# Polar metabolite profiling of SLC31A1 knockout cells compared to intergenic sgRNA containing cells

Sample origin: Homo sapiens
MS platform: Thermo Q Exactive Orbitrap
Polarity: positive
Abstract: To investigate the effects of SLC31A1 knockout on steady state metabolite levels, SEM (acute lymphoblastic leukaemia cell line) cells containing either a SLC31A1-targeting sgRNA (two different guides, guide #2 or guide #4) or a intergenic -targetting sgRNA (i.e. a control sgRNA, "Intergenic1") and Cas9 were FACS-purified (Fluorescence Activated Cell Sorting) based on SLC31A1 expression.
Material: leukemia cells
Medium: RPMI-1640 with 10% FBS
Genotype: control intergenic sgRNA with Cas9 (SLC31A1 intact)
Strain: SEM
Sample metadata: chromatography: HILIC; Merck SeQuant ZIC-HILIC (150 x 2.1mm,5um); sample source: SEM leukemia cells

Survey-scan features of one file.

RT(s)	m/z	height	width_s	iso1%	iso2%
459	150.076	3.4e5	22	-	-
459	233.135	2.8e5	13	-	-
459	333.169	2.4e5	8	-	-
459	229.154	2.4e5	14	-	-
459	155.071	1.9e5	14	-	-
459	160.097	1.8e5	24	-	-
459	212.011	1.8e5	34	-	-
459	172.152	1.4e5	187	-	-
459	91.054	1.0e5	21	-	-
460	144.096	7.5e5	12	-	-
460	142.096	7.0e5	14	-	-
460	129.092	3.7e5	12	-	-
460	194.113	2.0e5	9	-	-
460	137.060	1.3e5	9	-	-
461	146.081	3.9e5	15	-	-
461	189.077	3.1e5	13	-	-
461	150.998	2.1e5	14	-	-
461	142.086	2.0e5	63	-	-
461	344.133	1.7e5	15	-	-
461	303.082	1.6e5	16	-	-
461	126.073	1.5e5	12	-	-
461	533.982	1.4e5	16	-	-
461	126.103	1.2e5	25	-	-
461	195.088	1.2e5	50	-	-
461	98.078	1.1e5	13	-	-
461	203.074	1.1e5	29	-	-
461	182.092	1.1e5	9	-	-
462	127.050	3.2e5	15	-	-
462	465.156	2.3e5	10	-	-
462	189.098	1.8e5	14	-	-
462	189.019	1.8e5	8	-	-
462	215.111	1.2e5	10	-	-
462	178.035	1.1e5	29	-	-
463	433.330	1.9e5	118	-	-
463	178.050	1.7e5	10	-	-
463	145.087	1.6e5	13	-	-
463	254.971	1.1e5	13	-	-
463	180.102	1.0e5	51	-	-
464	141.066	8.8e5	17	-	-
464	125.071	7.6e5	10	-	-
464	124.063	4.3e5	12	-	-
464	155.081	4.3e5	30	-	-
464	123.055	3.6e5	20	-	-
464	285.108	2.1e5	32	-	-
464	243.097	1.9e5	29	-	-
464	347.096	1.9e5	12	-	-
464	312.011	1.5e5	14	-	-
464	72.044	1.1e5	52	-	-
464	195.061	1.1e5	30	-	-
464	194.154	1.0e5	17	-	-
465	193.061	3.3e5	12	-	-
465	231.189	1.6e5	16	-	-
465	280.038	1.5e5	103	-	-
465	121.028	1.3e5	14	-	-
465	291.082	1.2e5	12	-	-
465	250.071	1.1e5	7	-	-
465	169.133	1.1e5	37	-	-
467	190.084	4.7e5	13	-	-
467	274.055	4.6e5	13	-	-
467	296.037	3.5e5	12	-	-
467	393.113	2.0e5	12	-	-
467	172.074	1.8e5	10	-	-
467	234.116	1.7e5	17	-	-
467	400.174	1.6e5	12	-	-
467	212.179	1.6e5	17	-	-
468	261.108	7.9e5	16	10	-
468	267.064	3.5e5	12	-	-
468	256.045	1.6e5	14	-	-
468	290.087	1.3e5	19	-	-
468	249.054	1.2e5	14	-	-
468	174.040	1.2e5	31	-	-
469	189.094	3.9e5	14	-	-
469	201.039	3.5e5	13	-	-
469	73.065	2.4e5	262	-	-
469	377.118	1.6e5	13	-	-
469	225.087	1.1e5	49	-	-
469	228.086	1.1e5	51	-	-
470	294.081	3.4e5	13	-	-
470	212.176	1.9e5	28	-	-
470	191.111	1.7e5	41	-	-
470	303.118	1.5e5	17	-	-
470	449.038	1.3e5	19	-	-
471	161.092	3.6e5	39	-	-
471	201.051	2.4e5	15	-	-
471	250.988	2.0e5	46	-	-
471	228.047	1.6e5	23	-	-
471	268.081	1.6e5	14	-	-
471	315.011	1.3e5	13	-	-
471	761.585	1.0e5	16	-	-
472	145.061	2.0e5	14	-	-
472	299.037	1.9e5	13	-	-
472	264.097	1.6e5	9	-	-
474	142.134	3.3e5	64	-	-
474	160.133	1.9e5	9	-	-
474	251.988	1.9e5	22	-	-
474	231.061	1.7e5	16	-	-
474	257.027	1.4e5	9	-	-
475	230.113	3.9e5	15	-	-
475	278.086	1.8e5	15	-	-
475	119.081	1.5e5	49	-	-
475	246.108	1.3e5	21	-	-
475	116.075	1.2e5	13	-	-
476	236.014	9.1e5	27	-	-
476	138.076	1.7e5	44	-	-
476	200.103	1.5e5	27	-	-
476	318.079	1.1e5	16	-	-
477	165.066	5.2e5	10	-	-
477	144.102	4.3e5	10	-	-
477	205.028	2.8e5	13	-	-
477	235.080	2.5e5	64	-	-
477	267.119	2.1e5	13	-	-
478	242.063	7.7e5	12	9	-
478	261.121	3.4e5	51	-	-
478	134.081	2.4e5	15	-	-
478	255.097	2.2e5	15	-	-
478	277.040	1.8e5	24	-	-
478	318.129	1.7e5	13	-	-
478	186.040	1.4e5	21	-	-
478	212.179	1.4e5	10	-	-
478	299.087	1.1e5	27	-	-
479	261.058	1.5e5	21	-	-
479	217.028	1.4e5	17	-	-
479	293.063	1.3e5	10	-	-
479	252.108	1.2e5	17	-	-
481	277.089	1.1e6	13	8	-
481	123.040	3.3e5	89	-	-
481	109.101	2.2e5	161	-	-
481	254.065	1.1e5	14	-	-
482	135.076	3.7e5	29	-	-
482	205.082	2.8e5	16	-	-
482	156.102	2.1e5	13	-	-
483	215.052	6.4e5	10	-	-
483	288.107	2.6e5	16	-	-
483	112.076	1.8e5	14	-	-
483	274.187	1.6e5	17	-	-
483	391.086	1.4e5	14	-	-
484	250.051	8.5e5	36	10	14
484	98.071	4.4e5	9	-	-
484	270.097	1.4e5	15	-	-
484	129.102	1.1e5	9	-	-
485	245.113	5.1e5	13	13	-
485	188.053	4.5e5	9	-	-
485	177.087	1.4e5	28	-	-
485	422.031	1.4e5	16	-	-
485	193.095	1.2e5	28	-	-
486	166.071	5.3e5	47	-	-
486	213.123	4.6e5	19	-	-
486	273.108	4.2e5	14	-	-
486	810.131	3.4e5	13	30	-
486	146.165	2.8e5	27	-	-
486	275.074	2.3e5	15	-	-
486	136.062	2.1e5	15	-	-
486	202.082	1.1e5	17	-	-
488	105.074	3.4e5	64	-	-
489	198.089	1.8e5	12	-	-
489	277.081	1.3e5	7	-	-
489	306.075	1.3e5	15	-	-
490	148.097	4.5e5	13	-	-
490	164.067	2.4e5	56	-	-
490	186.087	1.8e5	16	-	-
490	289.107	1.7e5	5	-	-
491	244.129	5.0e5	14	-	-
491	140.082	3.2e5	6	-	-
491	112.087	2.7e5	5	-	-
491	174.076	2.6e5	74	-	-
491	130.086	2.4e5	16	-	-
491	147.022	1.8e5	21	-	-
491	951.041	1.5e5	34	-	-
491	131.082	1.4e5	28	-	-
491	131.118	1.3e5	93	-	-
491	126.066	1.2e5	20	-	-
491	138.066	1.2e5	29	-	-
491	351.028	1.2e5	10	-	-
492	154.044	7.3e5	23	-	-
492	144.066	5.9e5	30	-	-
492	151.029	4.3e5	31	-	-
492	263.066	2.2e5	10	-	-
492	382.069	2.2e5	12	-	-
492	139.018	1.7e5	54	-	-
492	167.052	1.1e5	8	-	-
493	209.003	3.9e5	9	-	-
493	171.064	1.6e5	10	-	-
493	74.024	1.4e5	9	-	-
493	307.039	1.4e5	6	-	-
493	664.455	1.2e5	54	-	-
495	243.047	1.1e6	13	8	-
495	174.063	1.5e5	10	-	-
495	241.022	1.2e5	7	-	-
495	368.972	1.1e5	6	-	-
495	202.988	1.1e5	8	-	-
496	141.066	1.1e6	14	-	-
496	123.055	7.2e5	14	-	-
496	207.097	1.8e5	27	-	-
496	310.049	1.8e5	57	-	-
496	950.818	1.7e5	13	124	-
496	306.129	1.5e5	10	-	-
496	208.072	1.4e5	8	-	-
496	228.098	1.2e5	36	-	-
496	193.061	1.1e5	22	-	-
496	231.145	1.0e5	8	-	-
